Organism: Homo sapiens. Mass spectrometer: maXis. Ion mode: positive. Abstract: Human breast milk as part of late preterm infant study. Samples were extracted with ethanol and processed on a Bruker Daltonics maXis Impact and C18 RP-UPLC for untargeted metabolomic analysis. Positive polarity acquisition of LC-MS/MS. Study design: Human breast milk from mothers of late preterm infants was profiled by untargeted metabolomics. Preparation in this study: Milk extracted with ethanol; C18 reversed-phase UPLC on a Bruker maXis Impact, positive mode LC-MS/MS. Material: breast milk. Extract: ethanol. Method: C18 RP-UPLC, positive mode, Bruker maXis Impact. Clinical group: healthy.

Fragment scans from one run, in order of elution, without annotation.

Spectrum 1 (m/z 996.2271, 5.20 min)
M/Z	relative abundance
226.1192	100
183.1489	56
286.1395	49
268.1288	45
211.1447	44
399.2251	43
323.1712	42
624.3705	36
354.1768	36
381.2134	34
436.2542	33
511.2867	28
598.2997	25
327.1668	25
101.0700	24
371.2294	22
697.3681	20
453.2437	19

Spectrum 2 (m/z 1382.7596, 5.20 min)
M/Z	relative abundance
1363.7289	100
1364.7349	72
578.2988	64
410.2401	53
584.3054	52
473.2397	49
566.3297	46
367.2332	41
226.1203	40
682.3668	40
1167.6044	38
736.3652	38
268.1641	36
1284.7047	35
183.1482	34
465.2129	33
1365.7388	33
244.1665	32

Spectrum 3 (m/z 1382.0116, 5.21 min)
M/Z	relative abundance
1363.7340	100
1364.7346	91
578.2961	63
410.2401	60
367.2346	59
566.3267	56
736.3651	55
268.1649	54
682.8698	49
1284.7028	42
473.2398	42
584.3082	42
226.1174	40
453.2458	40
1167.6136	38
460.2203	37
738.9131	36
211.1440	36

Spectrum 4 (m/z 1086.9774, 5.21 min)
M/Z	relative abundance
226.1185	100
286.1399	61
183.1492	60
381.2130	55
399.2245	54
268.1298	54
436.2549	48
624.3712	45
323.1710	43
211.1444	37
511.2857	35
598.3062	29
354.1787	28
1060.5935	28
327.1667	25
371.2299	24
470.2449	23
697.3696	22

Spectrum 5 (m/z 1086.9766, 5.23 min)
M/Z	relative abundance
226.1179	100
286.1398	68
268.1295	66
399.2235	59
381.2129	56
183.1493	54
436.2548	51
211.1437	49
624.3722	42
323.1711	40
511.2877	39
354.1777	35
1060.5925	32
371.2287	29
598.3015	29
327.1665	28
572.3272	24
470.2434	23

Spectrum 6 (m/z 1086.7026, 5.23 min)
M/Z	relative abundance
226.1187	100
286.1394	64
436.2553	55
268.1284	55
381.2125	46
183.1490	45
323.1714	44
399.2251	44
211.1438	43
354.1765	37
624.3701	36
1060.5867	32
598.3007	30
511.2880	27
327.1679	27
371.2276	25
1059.6160	22
572.3306	21

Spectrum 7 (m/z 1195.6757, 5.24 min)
M/Z	relative abundance
226.1189	100
399.2242	79
286.1400	78
436.2552	75
381.2132	67
268.1295	61
183.1489	46
211.1435	41
323.1691	41
511.2857	40
1060.5898	38
624.3696	38
1059.6151	37
1060.9219	34
598.3049	32
1143.6520	30
371.2280	30
470.2441	29

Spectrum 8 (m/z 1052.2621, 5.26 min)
M/Z	relative abundance
226.1187	100
203.1219	63
183.1501	55
323.1714	50
211.1441	45
436.2555	40
354.1776	36
155.1195	35
231.1153	32
624.3735	32
511.2873	29
197.1266	28
198.1259	28
327.1688	22
572.3312	22
453.2451	21
70.0649	19
339.2048	19

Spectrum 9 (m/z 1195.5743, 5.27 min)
M/Z	relative abundance
226.1181	100
268.1294	87
381.2113	86
286.1389	84
436.2549	78
399.2254	73
183.1487	54
211.1435	49
511.2880	47
323.1715	47
624.3713	45
371.2290	37
598.3005	36
1060.5997	36
470.2437	34
1060.9248	32
1143.6523	30
1059.6230	27

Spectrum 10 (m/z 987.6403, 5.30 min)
M/Z	relative abundance
226.1194	100
183.1497	77
640.3815	60
211.1451	55
436.2561	44
624.3694	43
640.8814	39
323.1730	37
101.0711	36
511.2853	29
86.0973	28
354.1751	26
583.8394	25
572.3348	24
598.3041	23
453.2488	23
198.1252	22
327.1616	22

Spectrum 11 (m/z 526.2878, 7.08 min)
M/Z	relative abundance
465.2359	100
526.2885	63
167.9801	34
466.2379	30
184.0739	26
341.3021	20
124.9390	11
483.2425	8
185.9879	6
467.2512	5
142.9457	5

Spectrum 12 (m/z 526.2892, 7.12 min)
M/Z	relative abundance
184.0733	100
524.3710	35
465.2346	22
104.1070	21
506.3616	10
167.9783	10
341.3057	9
185.0771	7
524.3260	6
124.9990	6
526.2909	6
342.3090	3

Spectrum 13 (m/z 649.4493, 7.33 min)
M/Z	relative abundance
649.4509	100
649.3651	6

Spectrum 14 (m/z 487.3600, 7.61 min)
M/Z	relative abundance
487.3606	100
375.1733	13
319.1138	7
263.0467	5
376.1744	3
320.1141	2
321.1243	1

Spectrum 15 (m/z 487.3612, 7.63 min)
M/Z	relative abundance
487.3598	100
375.1718	59
319.1101	35
376.1748	17
263.0466	16
431.2361	10
320.1121	8
432.2361	3
377.1760	3
337.2054	2
264.0572	2
243.0791	2

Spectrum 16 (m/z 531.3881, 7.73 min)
M/Z	relative abundance
531.3860	100
375.1836	1
303.1776	1

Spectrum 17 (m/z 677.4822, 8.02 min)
M/Z	relative abundance
677.4801	100
349.2097	10
184.0744	4
617.5161	3
80.9458	3
350.2115	2

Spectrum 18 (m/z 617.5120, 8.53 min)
M/Z	relative abundance
617.5121	100
540.0055	42
477.9899	16
558.0165	13
475.9933	9
455.9865	9
393.9709	7
415.9697	6
413.9774	6
331.9526	3
457.9817	2
351.9604	2
289.9427	2
291.9394	2
373.9678	2
269.9390	2
287.9481	2
274.9310	1

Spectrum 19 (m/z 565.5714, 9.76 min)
M/Z	relative abundance
282.2807	100
310.3118	71
327.3365	26
311.3131	23
299.3054	20
283.2846	19
281.2950	17
309.3289	15
565.5703	12
300.3070	8
328.3452	5

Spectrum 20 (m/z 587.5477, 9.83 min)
M/Z	relative abundance
587.5477	100
558.0210	11

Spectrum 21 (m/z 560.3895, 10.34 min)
M/Z	relative abundance
560.3901	100
560.3210	6

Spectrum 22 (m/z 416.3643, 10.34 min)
M/Z	relative abundance
151.0750	100
416.3650	25
191.1072	25
150.0666	22
152.0820	12
177.0907	5
123.0791	5

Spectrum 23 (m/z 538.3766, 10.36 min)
M/Z	relative abundance
538.3757	100
282.2834	10
336.8091	9
426.7951	6

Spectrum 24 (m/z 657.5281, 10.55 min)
M/Z	relative abundance
657.5259	100
657.4464	5

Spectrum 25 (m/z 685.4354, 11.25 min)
M/Z	relative abundance
685.4365	100
685.3297	3

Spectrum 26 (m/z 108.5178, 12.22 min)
M/Z	relative abundance
57.9367	100
97.0109	66
99.9493	46
101.9477	43
88.0050	17
106.0159	15
